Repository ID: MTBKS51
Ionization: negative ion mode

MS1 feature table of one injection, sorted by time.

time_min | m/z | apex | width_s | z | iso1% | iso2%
0.40 | 118.991 | 9.1e0 | 10 | - | - | -
0.41 | 117.929 | 6.1e0 | 5 | - | - | -
0.41 | 218.861 | 1.1e1 | 3 | - | - | -
0.42 | 116.925 | 2.3e1 | 4 | - | - | -
0.43 | 102.948 | 2.4e1 | 10 | - | - | -
0.43 | 158.896 | 4.1e0 | 7 | - | - | -
0.44 | 172.866 | 6.1e0 | 5 | - | - | -
0.47 | 207.927 | 4.5e0 | 4 | - | - | -
0.47 | 146.887 | 5.1e0 | 8 | - | - | -
0.50 | 217.859 | 9.1e0 | 7 | - | - | -
0.52 | 152.893 | 6.1e0 | 5 | - | - | -
0.54 | 145.933 | 8.1e0 | 3 | - | - | -
0.54 | 117.930 | 7.1e0 | 3 | - | - | -
0.55 | 102.949 | 3.7e1 | 9 | - | - | -
0.55 | 173.871 | 1.4e1 | 3 | - | - | -
0.55 | 291.803 | 4.1e0 | 4 | - | - | -
0.56 | 103.922 | 1.4e1 | 7 | - | - | -
0.56 | 206.973 | 1.4e1 | 6 | - | - | -
0.56 | 118.995 | 7.1e0 | 9 | - | - | -
0.57 | 146.936 | 1.7e1 | 4 | - | - | -
0.57 | 469.773 | 9.1e0 | 4 | - | - | -
0.57 | 164.897 | 6.1e0 | 2 | - | - | -
0.60 | 174.882 | 6.1e0 | 3 | - | - | -
0.60 | 115.922 | 5.1e0 | 6 | - | - | -
0.62 | 116.928 | 2.8e1 | 12 | - | - | -
0.62 | 162.890 | 1.0e1 | 6 | - | - | -
0.62 | 146.892 | 8.1e0 | 3 | - | - | -
0.62 | 180.902 | 6.1e0 | 3 | - | - | -
0.63 | 117.927 | 4.1e0 | 7 | - | - | -
0.64 | 128.927 | 6.1e0 | 5 | - | - | -
0.66 | 206.974 | 1.5e1 | 4 | - | - | -
0.66 | 134.989 | 1.2e1 | 4 | - | - | -
0.70 | 490.821 | 1.2e1 | 5 | - | - | -
0.71 | 878.795 | 3.3e1 | 3 | 1 | 64 | -
0.71 | 792.781 | 2.8e1 | 4 | - | - | -
0.71 | 536.864 | 2.2e1 | 3 | - | - | -
0.71 | 802.771 | 1.9e1 | 3 | - | - | -
0.72 | 115.989 | 5.6e1 | 5 | - | - | -
0.72 | 777.802 | 4.2e1 | 3 | - | - | -
0.72 | 420.894 | 4.1e1 | 4 | - | - | -
0.72 | 678.796 | 3.1e1 | 2 | - | - | -
0.72 | 228.966 | 3.0e1 | 4 | - | - | -
0.72 | 620.841 | 1.7e1 | 4 | - | - | -
0.73 | 778.801 | 4.9e1 | 3 | - | - | -
0.73 | 730.874 | 4.7e1 | 2 | - | - | -
0.73 | 118.967 | 2.8e1 | 4 | - | - | -
0.73 | 427.910 | 2.5e1 | 3 | - | - | -
0.73 | 574.835 | 2.0e1 | 4 | - | - | -
0.73 | 198.958 | 1.6e1 | 3 | - | - | -
0.73 | 391.891 | 1.6e1 | 4 | - | - | -
0.74 | 116.984 | 5.2e1 | 5 | - | - | -
0.74 | 102.965 | 2.6e1 | 3 | - | - | -
0.79 | 1473.331 | 5.9e1 | 3 | - | - | -
0.79 | 1178.471 | 4.3e1 | 3 | - | - | -
0.79 | 1718.221 | 3.8e1 | 3 | - | - | -
0.80 | 1244.432 | 3.7e1 | 3 | - | - | -
0.85 | 102.055 | 4.6e1 | 4 | - | - | -
0.86 | 472.745 | 2.4e1 | 5 | - | - | -
0.87 | 107.993 | 5.8e1 | 5 | - | - | -
0.87 | 517.142 | 3.7e1 | 3 | - | - | -
0.88 | 703.963 | 5.8e1 | 5 | - | - | -
0.88 | 124.984 | 2.7e1 | 5 | - | - | -
0.89 | 353.093 | 3.2e1 | 2 | - | - | -
0.90 | 103.919 | 2.3e1 | 5 | - | - | -
0.90 | 357.108 | 7.1e0 | 3 | - | - | -
0.90 | 211.898 | 2.8e1 | 5 | - | - | -
0.91 | 149.913 | 2.4e1 | 4 | - | - | -
0.92 | 704.953 | 1.4e1 | 2 | - | - | -
0.92 | 122.895 | 1.2e1 | 4 | - | - | -
0.92 | 116.927 | 6.1e0 | 3 | - | - | -
0.93 | 126.905 | 5.2e1 | 5 | - | - | -
0.94 | 267.073 | 5.7e1 | 3 | - | - | -
0.94 | 535.033 | 5.4e1 | 7 | - | - | -
0.96 | 950.952 | 4.1e1 | 3 | - | - | -
0.96 | 195.035 | 4.1e1 | 3 | - | - | -
0.96 | 1299.031 | 4.9e1 | 3 | - | - | -
0.96 | 1208.036 | 4.1e1 | 3 | - | - | -
0.96 | 817.047 | 3.6e1 | 3 | - | - | -
0.97 | 974.952 | 5.7e1 | 5 | - | - | -
0.97 | 512.964 | 5.5e1 | 8 | - | - | -
0.97 | 323.024 | 4.7e1 | 5 | - | - | -
0.97 | 495.966 | 4.2e1 | 5 | - | - | -
0.98 | 939.987 | 4.0e1 | 5 | - | - | -
0.99 | 548.007 | 5.6e1 | 5 | - | - | -
0.99 | 165.907 | 3.9e1 | 8 | - | - | -
0.99 | 449.968 | 2.8e1 | 6 | - | - | -
1.00 | 224.806 | 2.6e1 | 4 | - | - | -
1.00 | 116.930 | 2.1e1 | 6 | - | - | -
1.01 | 211.898 | 2.3e1 | 4 | - | - | -
1.01 | 528.034 | 1.7e1 | 4 | - | - | -
1.01 | 572.980 | 1.0e1 | 5 | - | - | -
1.01 | 248.851 | 3.0e1 | 9 | - | - | -
1.01 | 438.034 | 1.8e1 | 5 | - | - | -
1.01 | 167.883 | 1.6e1 | 7 | - | - | -
1.01 | 135.029 | 1.5e1 | 5 | - | - | -
1.01 | 741.137 | 1.3e1 | 4 | - | - | -
1.01 | 515.950 | 8.1e0 | 4 | - | - | -
1.02 | 384.773 | 2.2e1 | 6 | - | - | -
1.03 | 980.014 | 1.1e1 | 5 | - | - | -
1.04 | 286.800 | 3.0e1 | 4 | - | - | -
